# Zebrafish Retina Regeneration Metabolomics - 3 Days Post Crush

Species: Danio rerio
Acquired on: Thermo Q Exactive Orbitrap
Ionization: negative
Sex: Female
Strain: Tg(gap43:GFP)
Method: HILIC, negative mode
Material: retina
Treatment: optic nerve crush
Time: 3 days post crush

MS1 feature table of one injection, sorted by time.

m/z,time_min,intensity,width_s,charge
160.935,3.08,3.5e5,8,-
334.883,3.08,3.5e5,9,1
165.076,3.08,3.2e5,12,-
253.094,3.08,3.0e5,17,-
163.061,3.08,2.1e5,22,-
225.098,3.08,2.1e5,12,-
188.035,3.08,2.0e5,10,-
217.854,3.08,1.7e5,9,-
121.029,3.10,1.6e6,21,-
202.108,3.10,7.3e5,17,1
132.899,3.10,3.6e5,9,-
137.891,3.10,2.7e5,9,-
154.936,3.10,2.6e5,10,-
263.984,3.10,2.5e5,12,-
161.913,3.10,1.9e5,7,-
157.012,3.10,1.8e5,14,-
281.055,3.10,1.3e5,17,-
150.889,3.10,1.1e5,6,-
119.946,3.10,1.1e5,14,-
183.934,3.12,8.3e5,9,-
251.079,3.12,5.4e5,15,1
132.867,3.12,3.6e5,8,-
234.899,3.12,3.5e5,10,-
134.864,3.12,2.1e5,8,-
134.865,3.12,1.6e5,12,-
179.958,3.12,1.4e5,10,-
260.046,3.12,1.4e5,15,-
143.107,3.13,1.9e6,20,-
101.060,3.13,1.6e6,12,-
215.129,3.13,7.8e5,13,1
101.023,3.13,6.2e5,6,-
251.142,3.13,1.3e5,8,-
190.969,3.13,1.2e5,7,-
292.069,3.13,1.1e5,26,-
211.977,3.15,3.9e5,16,-
97.040,3.15,3.8e5,89,-
175.024,3.15,2.1e5,28,-
418.326,3.15,1.3e5,18,-
94.924,3.15,1.3e5,13,-
172.097,3.17,4.0e5,16,-
346.197,3.17,1.8e5,12,-
304.032,3.17,1.2e5,17,-
322.079,3.19,3.2e5,17,-
222.016,3.19,1.4e5,16,-
164.053,3.20,1.4e5,9,-
246.061,3.22,2.4e5,8,-
312.078,3.22,2.3e5,10,-
112.063,3.22,1.7e5,5,-
112.038,3.22,1.7e5,6,-
154.061,3.22,1.2e5,30,-
149.034,3.22,1.2e5,14,-
143.034,3.22,1.2e5,27,-
129.018,3.24,5.5e5,29,-
148.028,3.24,5.4e5,10,-
165.054,3.24,3.8e5,9,-
330.062,3.24,2.6e5,18,-
277.120,3.24,2.0e5,7,-
329.124,3.24,2.0e5,9,-
459.150,3.24,1.9e5,6,-
190.118,3.24,1.8e5,12,-
394.010,3.24,1.5e5,14,-
357.081,3.24,1.2e5,18,-
113.048,3.26,2.0e6,9,1
200.034,3.26,1.0e6,15,1
101.023,3.26,7.0e5,36,-
170.996,3.26,6.5e5,19,-
172.957,3.26,4.6e5,10,-
190.051,3.26,4.3e5,14,-
412.021,3.26,2.6e5,15,-
352.044,3.26,2.5e5,14,-
589.178,3.26,2.2e5,7,-
150.025,3.26,2.0e5,10,-
295.082,3.26,1.9e5,12,-
374.328,3.26,1.9e5,20,-
183.016,3.26,1.3e5,28,-
168.033,3.26,1.1e5,19,-
184.003,3.26,1.1e5,9,-
131.070,3.27,1.4e6,17,1
109.040,3.27,1.2e6,29,-
234.062,3.27,1.2e6,12,1
71.013,3.27,5.8e5,20,-
331.079,3.27,2.5e5,9,-
249.074,3.27,1.5e5,12,-
110.035,3.27,1.3e5,12,-
204.066,3.27,1.2e5,20,-
131.034,3.29,1.4e6,7,1
162.041,3.29,1.4e6,13,1
236.079,3.29,4.7e5,12,-
193.108,3.29,3.9e5,140,-
250.036,3.29,3.7e5,20,1
223.047,3.29,1.5e5,6,-
195.051,3.31,2.6e5,21,-
174.887,3.31,2.6e5,23,-
113.023,3.33,7.4e5,25,-
151.020,3.33,3.2e5,10,-
312.990,3.33,2.7e5,23,-
179.038,3.33,2.0e5,28,-
309.047,3.33,1.7e5,6,-
186.025,3.33,1.6e5,23,-
137.024,3.33,1.5e5,49,-
294.120,3.33,1.2e5,15,-
223.082,3.33,1.2e5,38,-
236.043,3.34,1.8e6,16,-
187.019,3.34,9.9e5,15,1
181.071,3.34,9.1e5,6,-
115.075,3.34,6.9e5,68,-
129.091,3.34,4.6e5,66,-
91.029,3.34,2.7e5,71,-
446.119,3.34,2.6e5,12,-
234.098,3.34,2.5e5,10,-
157.027,3.34,2.0e5,12,-
132.056,3.34,2.0e5,17,-
121.050,3.36,4.6e5,12,-
132.867,3.36,2.9e5,6,-
524.279,3.36,1.6e5,14,-
165.055,3.36,1.1e5,18,-
167.877,3.36,1.1e5,19,-
214.022,3.38,7.8e5,6,-
185.009,3.38,7.6e5,5,-
99.925,3.38,3.5e5,28,-
395.096,3.38,1.7e5,12,-
285.127,3.38,1.5e5,7,-
173.008,3.38,1.4e5,34,-
277.156,3.38,1.4e5,10,-
236.004,3.38,1.3e5,9,-
83.024,3.38,1.2e5,53,-
73.028,3.40,6.3e5,42,-
290.945,3.40,4.5e5,13,-
99.008,3.40,3.0e5,26,-
220.065,3.40,2.8e5,15,-
248.957,3.40,2.6e5,15,-
120.037,3.40,2.3e5,103,-
193.071,3.41,9.7e5,4,-
233.029,3.41,3.7e5,16,-
268.997,3.41,2.7e5,14,-
135.030,3.43,1.7e6,7,-
208.985,3.43,1.6e6,16,-
131.070,3.43,1.0e6,15,-
268.963,3.43,6.6e5,14,1
380.007,3.43,1.8e5,14,-
252.950,3.43,1.6e5,12,-
341.016,3.43,1.3e5,10,-
151.028,3.45,1.8e6,13,1
214.022,3.45,8.7e5,8,-
185.009,3.45,7.3e5,22,1
237.062,3.45,6.0e5,19,-
251.952,3.45,5.6e5,14,-
239.077,3.45,4.4e5,13,-
310.973,3.45,3.7e5,17,-
151.006,3.45,3.3e5,7,-
189.000,3.45,3.2e5,14,-
239.042,3.45,3.2e5,10,-
151.045,3.45,2.7e5,5,-
151.035,3.45,2.3e5,9,-
151.017,3.45,2.3e5,5,-
255.968,3.45,1.7e5,10,-
304.057,3.45,1.7e5,9,-
237.046,3.45,1.6e5,16,-
383.001,3.45,1.5e5,9,-
150.017,3.45,1.3e5,13,-
305.052,3.45,1.2e5,12,-
247.015,3.47,1.6e6,15,1
193.071,3.47,1.3e6,7,1
108.019,3.47,1.1e6,13,-
157.036,3.47,5.2e5,14,-
248.925,3.47,3.0e5,13,-
251.955,3.47,2.8e5,15,-
342.088,3.47,2.5e5,14,-
121.040,3.47,2.3e5,34,-
281.088,3.47,2.2e5,7,-
364.982,3.47,2.1e5,10,-
274.968,3.47,1.3e5,15,-
514.285,3.47,1.2e5,8,-
151.029,3.48,2.2e6,4,1
229.049,3.48,1.6e6,13,1
151.031,3.48,4.2e5,10,-
210.063,3.48,3.8e5,14,-
151.032,3.48,3.2e5,12,-
122.035,3.48,1.8e5,69,-
249.003,3.48,1.8e5,15,-
250.923,3.48,1.3e5,14,-
210.982,3.50,5.7e5,15,-
527.166,3.50,2.4e5,12,-
279.898,3.50,1.2e5,19,-
316.891,3.52,5.1e5,20,1
129.055,3.52,3.9e5,40,-
330.052,3.52,2.6e5,15,-
289.980,3.52,1.1e5,14,-
292.998,3.53,4.3e5,8,-
261.025,3.53,4.2e5,18,-
188.092,3.53,3.1e5,7,-
230.952,3.53,2.9e5,5,-
232.950,3.53,2.7e5,13,-
115.020,3.53,2.4e5,4,-
116.021,3.53,2.4e5,4,-
175.041,3.53,1.5e5,14,-
257.090,3.53,1.1e5,14,-
143.107,3.55,1.9e6,47,-
121.029,3.55,1.5e6,30,-
180.052,3.55,4.4e5,8,-
